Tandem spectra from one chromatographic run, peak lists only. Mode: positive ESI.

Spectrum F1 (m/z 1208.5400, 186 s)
m/z        I(rel)
---------------------
126.022    225
199.148    48
208.064    115
209.133    106
213.164    40
227.143    104
241.196    41
319.242    204
320.245    43
337.252    455
338.255    82
462.267    1000
463.271    216
480.278    247
481.283    49
498.289    198
499.294    45
516.299    61

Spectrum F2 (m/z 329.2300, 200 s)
m/z        I(rel)
---------------------
67.055     548
79.054     458
81.070     809
93.070     838
95.086     802
105.070    440
107.086    546
109.101    618
119.086    510
121.101    469
133.101    598
135.117    481
136.040    533
269.080    778
270.086    424
275.200    1000
293.210    784
311.089    641

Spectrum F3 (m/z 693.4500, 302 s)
m/z        I(rel)
---------------------
71.086     78
79.055     82
81.070     207
83.086     106
86.097     77
93.070     78
95.086     123
109.102    125
121.101    109
131.085    85
133.101    127
135.081    76
140.068    88
148.005    79
367.210    82
379.208    84
381.227    85
693.456    1000

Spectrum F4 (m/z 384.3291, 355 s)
m/z        I(rel)
---------------------
92.053     107
115.964    33
117.979    10
161.969    34
189.945    9
315.734    9
384.330    1000

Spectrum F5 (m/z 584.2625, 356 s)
m/z        I(rel)
---------------------
211.087    32
227.118    55
269.104    29
271.107    31
271.144    28
281.295    24
282.276    64
283.282    56
286.131    254
287.134    42
297.123    21
299.139    1000
300.142    111
584.263    48

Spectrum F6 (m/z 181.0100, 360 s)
m/z        I(rel)
---------------------
57.935     42
82.029     23
98.961     91
114.956    44
115.964    30
116.972    1000
117.980    24
125.972    58
132.967    23
139.098    44
139.988    816
140.082    42
140.996    171
141.066    34
148.962    57
164.082    125
171.978    42

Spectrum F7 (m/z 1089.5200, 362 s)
m/z        I(rel)
---------------------
73.047     418
75.026     132
91.057     1000
93.037     240
167.056    309
223.064    187
225.043    275
227.022    230
283.029    232
285.009    344
286.010    143
299.061    501
355.069    558
356.071    206
359.028    344
360.031    136
371.101    152
461.328    127

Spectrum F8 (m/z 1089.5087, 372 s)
m/z        I(rel)
---------------------
73.047     368
91.057     1000
93.037     302
149.045    160
167.055    298
223.064    291
225.043    355
227.023    200
283.031    256
285.010    402
285.045    167
299.061    566
355.070    708
356.069    263
359.029    426
360.029    155
371.101    203
429.090    193

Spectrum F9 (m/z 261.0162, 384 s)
m/z        I(rel)
---------------------
81.034     30
128.984    35
152.000    27
152.985    183
156.980    33
170.995    297
176.001    437
177.003    27
178.987    36
194.011    1000
195.015    123
201.078    35
202.985    33
214.985    39
217.026    40
219.990    40
238.001    338
244.119    25

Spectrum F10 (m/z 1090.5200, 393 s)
m/z        I(rel)
---------------------
73.047     366
75.026     135
77.042     145
91.057     1000
93.037     203
167.055    246
223.064    213
225.043    242
227.022    169
283.030    216
285.010    340
299.061    331
300.061    171
355.070    421
356.071    274
357.068    159
359.028    280
360.030    157

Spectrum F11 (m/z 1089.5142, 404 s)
m/z        I(rel)
---------------------
73.047     591
75.026     193
77.042     84
91.057     1000
93.037     284
167.055    330
223.065    235
225.043    428
227.021    296
283.031    241
285.009    601
299.062    541
300.065    78
355.070    624
356.072    247
359.030    370
371.104    88
461.330    169

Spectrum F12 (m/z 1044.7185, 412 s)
m/z        I(rel)
---------------------
77.042     100
91.057     611
93.037     87
105.073    282
133.104    84
147.120    745
213.007    98
214.986    260
217.198    149
229.002    544
254.962    115
283.086    124
325.077    91
433.299    1000
434.299    95
652.198    69
787.889    74
811.369    78

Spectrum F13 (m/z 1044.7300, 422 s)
m/z        I(rel)
---------------------
91.057     367
105.073    152
129.109    100
133.104    92
147.120    795
161.135    72
213.006    105
214.986    77
217.198    147
229.001    517
254.964    74
267.089    105
433.298    1000
434.301    298
509.300    79
719.056    90
931.758    89
1026.740   75

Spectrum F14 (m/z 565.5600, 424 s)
m/z        I(rel)
---------------------
58.966     24
88.015     27
94.083     29
105.096    29
268.781    40
281.294    271
282.278    1000
283.282    174
299.306    144
309.327    282
310.309    753
311.313    178
327.337    236
505.688    36
565.568    123

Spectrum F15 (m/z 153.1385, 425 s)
m/z        I(rel)
---------------------
78.999     69
88.004     1000
89.002     578
90.001     89
97.010     365
98.007     224
100.014    192
101.011    155
110.071    119
111.020    127
112.018    89
115.964    172
116.972    62
117.959    107
126.066    82
133.975    115
138.980    83
153.139    640

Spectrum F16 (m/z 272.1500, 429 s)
m/z        I(rel)
---------------------
124.087    28
148.087    51
149.071    28
190.098    36
213.114    28
230.141    415
231.124    255
231.145    38
232.069    324
272.150    1000

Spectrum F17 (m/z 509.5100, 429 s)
m/z        I(rel)
---------------------
73.029     29
89.060     33
178.863    20
226.217    21
253.264    305
254.247    999
255.251    108
271.274    200
272.277    41
281.294    287
282.278    1000
283.282    163
299.305    193
300.309    26
310.309    23
509.506    98

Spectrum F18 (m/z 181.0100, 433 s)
m/z        I(rel)
---------------------
57.935     37
98.961     94
114.956    38
115.964    25
116.972    1000
125.972    52
138.103    35
139.098    28
139.988    834
140.082    51
140.996    173
141.066    31
148.962    69
164.082    45
171.978    42

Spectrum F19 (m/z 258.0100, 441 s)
m/z        I(rel)
---------------------
87.977     1000
90.977     53
104.008    756
105.004    94
107.060    24
147.014    186
148.009    50
190.020    223

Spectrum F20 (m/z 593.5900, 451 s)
m/z        I(rel)
---------------------
54.969     21
59.050     26
63.975     25
64.978     59
90.977     52
162.998    38
268.867    30
309.327    352
310.309    1000
311.312    197
327.336    207
515.183    35
560.502    28

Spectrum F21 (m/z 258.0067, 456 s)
m/z        I(rel)
---------------------
80.948     70
87.977     1000
90.977     59
104.008    741
105.004    96
147.014    163
148.009    27
155.965    44
190.020    211

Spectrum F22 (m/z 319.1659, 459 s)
m/z        I(rel)
---------------------
64.978     19
80.948     121
82.945     330
90.878     14
90.977     102
104.008    13
107.967    13
135.926    23
184.889    104
253.863    59
255.859    15
271.870    44
319.166    1000

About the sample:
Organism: Mus musculus
Acquired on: Q Exactive
Preparation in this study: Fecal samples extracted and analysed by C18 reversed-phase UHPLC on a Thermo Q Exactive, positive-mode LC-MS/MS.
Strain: C57BL/6N
Time: day 4 of sleep disruption
Latitude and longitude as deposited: 42.06 N, 87.67 W
Treatment: sleep disruption
Method: C18 RP UHPLC, Q Exactive, positive mode
Material: feces
Medium: regular chow diet
Study: ONR MouseStudy
Keywords: Sleep Disruption
MassIVE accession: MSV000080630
